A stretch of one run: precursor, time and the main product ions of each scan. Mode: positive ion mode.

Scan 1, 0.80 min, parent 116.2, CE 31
moz <- c(70.1)
intensity <- c(100)

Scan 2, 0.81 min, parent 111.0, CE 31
moz <- c(55.2, 57.2, 67.1, 68.3, 69.2, 81.3, 82.4, 83.2, 84.2, 91.3, 93.1, 94.2, 95.2, 111.1)
intensity <- c(6, 3, 18, 22, 63, 7, 12, 83, 5, 3, 100, 12, 5, 9)

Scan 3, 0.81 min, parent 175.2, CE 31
moz <- c(70.2, 112.1, 115.2, 116.2, 129.0, 130.2, 157.1, 158.2)
intensity <- c(4, 100, 3, 2, 76, 2, 23, 3)

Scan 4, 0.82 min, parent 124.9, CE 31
moz <- c(57.2, 67.3, 68.2, 69.1, 70.0, 79.1, 80.2, 81.1, 82.1, 83.2, 84.2, 93.1, 93.9, 95.0, 96.2, 97.2, 98.1, 106.1, 107.1, 108.2, 109.0, 125.2)
intensity <- c(6, 11, 26, 17, 2, 9, 7, 42, 13, 17, 6, 3, 3, 7, 30, 93, 8, 49, 100, 16, 3, 14)

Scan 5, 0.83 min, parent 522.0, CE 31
moz <- c(324.4, 325.0, 342.5, 343.1, 485.8, 486.6, 504.4)
intensity <- c(11, 55, 7, 3, 15, 100, 17)

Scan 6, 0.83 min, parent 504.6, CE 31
moz <- c(235.3, 236.5, 255.0, 270.9, 281.1, 299.3, 324.5, 325.2, 330.3, 342.5, 343.3, 355.1, 405.0, 406.0, 407.2, 411.6, 412.7, 414.9, 417.1, 423.6, 443.7, 444.9, 468.4, 486.4, 487.3, 488.8)
intensity <- c(6, 4, 5, 15, 18, 15, 60, 100, 3, 11, 6, 14, 14, 8, 15, 3, 5, 4, 13, 11, 10, 11, 6, 53, 99, 7)

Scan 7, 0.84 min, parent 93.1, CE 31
moz <- c(57.1, 75.2)
intensity <- c(8, 100)

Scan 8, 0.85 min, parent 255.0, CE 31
moz <- c(123.2)
intensity <- c(100)

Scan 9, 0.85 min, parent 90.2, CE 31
moz <- c(60.8, 62.0, 72.1)
intensity <- c(5, 30, 100)

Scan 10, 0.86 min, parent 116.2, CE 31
moz <- c(70.1)
intensity <- c(100)

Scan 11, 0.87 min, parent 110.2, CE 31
moz <- c(67.1, 68.1, 81.1, 82.1, 83.0, 93.1)
intensity <- c(4, 6, 4, 7, 2, 100)

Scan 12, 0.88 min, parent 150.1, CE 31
moz <- c(72.9, 74.2, 80.9, 93.2, 99.4, 100.1, 103.1, 104.2, 105.1, 107.2, 109.3, 113.1, 116.9, 121.1, 122.2, 123.2, 131.1, 132.1, 133.1, 134.1, 141.6, 150.1)
intensity <- c(2, 3, 6, 3, 9, 3, 26, 2, 7, 9, 4, 2, 4, 24, 28, 66, 63, 88, 42, 10, 7, 100)

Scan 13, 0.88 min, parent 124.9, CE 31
moz <- c(57.0, 68.2, 69.2, 70.1, 79.1, 80.2, 81.4, 82.4, 83.2, 93.2, 94.2, 95.1, 96.0, 97.2, 98.1, 106.1, 107.1, 108.1, 109.1, 115.6, 125.1)
intensity <- c(3, 19, 13, 2, 6, 7, 20, 8, 14, 4, 4, 4, 13, 68, 8, 36, 100, 16, 7, 3, 9)

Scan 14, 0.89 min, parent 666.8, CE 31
moz <- c(533.3, 546.9, 619.6, 620.7, 647.3, 648.6, 649.7, 650.3)
intensity <- c(30, 21, 24, 48, 30, 54, 100, 33)

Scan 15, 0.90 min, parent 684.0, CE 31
moz <- c(250.8, 284.7, 324.9, 354.9, 399.5, 428.8, 440.3, 474.6, 486.4, 487.1, 564.6, 584.9, 648.5, 666.9, 667.7)
intensity <- c(4, 7, 14, 26, 5, 50, 3, 19, 100, 6, 12, 14, 60, 22, 15)

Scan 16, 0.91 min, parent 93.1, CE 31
moz <- c(57.1, 75.2)
intensity <- c(7, 100)

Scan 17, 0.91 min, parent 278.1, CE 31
moz <- c(260.1)
intensity <- c(100)

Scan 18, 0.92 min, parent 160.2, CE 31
moz <- c(60.1, 83.1, 101.1, 102.1)
intensity <- c(77, 6, 100, 5)

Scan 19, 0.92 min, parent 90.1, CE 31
moz <- c(57.1, 61.3, 61.9, 72.1, 73.1)
intensity <- c(3, 4, 21, 100, 3)

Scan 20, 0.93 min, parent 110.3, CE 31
moz <- c(67.1, 68.1, 82.0, 83.2, 93.1)
intensity <- c(4, 3, 13, 6, 100)

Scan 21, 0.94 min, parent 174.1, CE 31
moz <- c(70.1, 112.1, 114.1, 155.8)
intensity <- c(5, 4, 100, 15)

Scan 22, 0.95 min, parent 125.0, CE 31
moz <- c(57.1, 67.2, 68.1, 69.2, 79.1, 81.0, 82.1, 83.1, 84.2, 95.4, 96.2, 97.1, 98.2, 106.1, 107.2, 108.1, 109.1)
intensity <- c(2, 3, 8, 13, 7, 26, 20, 7, 2, 4, 12, 51, 7, 23, 100, 15, 4)

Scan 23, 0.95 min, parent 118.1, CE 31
moz <- c(72.1)
intensity <- c(100)

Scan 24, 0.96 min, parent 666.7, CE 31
moz <- c(246.1, 248.7, 505.3, 537.7, 546.7, 568.2, 570.8, 624.2, 648.8)
intensity <- c(16, 100, 43, 63, 19, 36, 16, 40, 52)

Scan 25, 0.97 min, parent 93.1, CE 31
moz <- c(57.1, 71.8, 75.1)
intensity <- c(11, 3, 100)

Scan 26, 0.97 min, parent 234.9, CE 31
moz <- c(118.1, 179.2, 189.1, 216.6, 217.3)
intensity <- c(100, 5, 2, 4, 11)

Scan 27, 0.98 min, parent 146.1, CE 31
moz <- c(60.1, 85.1, 86.1, 87.1, 88.1, 99.1, 104.2, 111.0, 127.1, 128.1, 129.1, 146.2)
intensity <- c(16, 4, 31, 98, 3, 3, 75, 3, 9, 100, 53, 3)

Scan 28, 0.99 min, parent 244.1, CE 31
moz <- c(112.2)
intensity <- c(100)

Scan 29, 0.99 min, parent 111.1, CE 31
moz <- c(55.4, 69.2, 83.9)
intensity <- c(36, 89, 100)

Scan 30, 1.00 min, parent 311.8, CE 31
moz <- c(118.1, 195.0, 219.0, 266.0)
intensity <- c(100, 3, 3, 2)

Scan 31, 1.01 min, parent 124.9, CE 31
moz <- c(57.2, 67.1, 68.1, 69.2, 72.3, 79.2, 80.2, 81.1, 82.2, 83.1, 84.0, 93.1, 95.3, 96.2, 97.2, 98.1, 104.9, 106.1, 107.1, 108.2, 115.7, 125.2)
intensity <- c(12, 5, 27, 12, 3, 10, 6, 26, 22, 21, 3, 3, 9, 25, 81, 3, 5, 61, 100, 8, 3, 16)

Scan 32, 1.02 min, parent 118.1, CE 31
moz <- c(72.1)
intensity <- c(100)

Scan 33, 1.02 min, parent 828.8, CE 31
moz <- c(324.6, 486.2, 487.0, 648.7, 730.0, 755.3, 763.4, 811.3)
intensity <- c(48, 47, 80, 100, 94, 27, 34, 24)

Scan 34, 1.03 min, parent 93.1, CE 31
moz <- c(57.1, 75.2)
intensity <- c(8, 100)

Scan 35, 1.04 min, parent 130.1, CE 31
moz <- c(84.1, 112.1)
intensity <- c(100, 8)

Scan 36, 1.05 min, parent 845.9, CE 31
moz <- c(321.2, 324.9, 428.4, 486.8, 530.2, 644.3, 647.8, 648.6, 692.2, 730.6, 745.4, 761.9, 810.4, 811.2, 814.6, 826.8, 828.5)
intensity <- c(21, 66, 12, 36, 49, 24, 32, 77, 21, 10, 68, 17, 53, 29, 61, 84, 100)

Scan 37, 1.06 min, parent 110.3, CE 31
moz <- c(67.1, 68.2, 81.2, 82.2, 83.1, 93.1)
intensity <- c(9, 11, 4, 11, 14, 100)

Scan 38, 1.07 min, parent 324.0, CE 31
moz <- c(112.0, 307.1)
intensity <- c(100, 2)

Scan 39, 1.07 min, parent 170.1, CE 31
moz <- c(124.1, 153.0)
intensity <- c(100, 19)

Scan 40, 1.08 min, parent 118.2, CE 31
moz <- c(72.1)
intensity <- c(100)

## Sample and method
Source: Rattus norvegicus
Acquired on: Thermo Q Exactive Orbitrap
Run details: material: brain tissue; method: positive mode, reversed phase C18-PFP; chromatography: Reversed phase; ACE Excel 2 C18-PFP (100 x 2.1mm, 2um)
Title: Cocaine administration and withdrawal
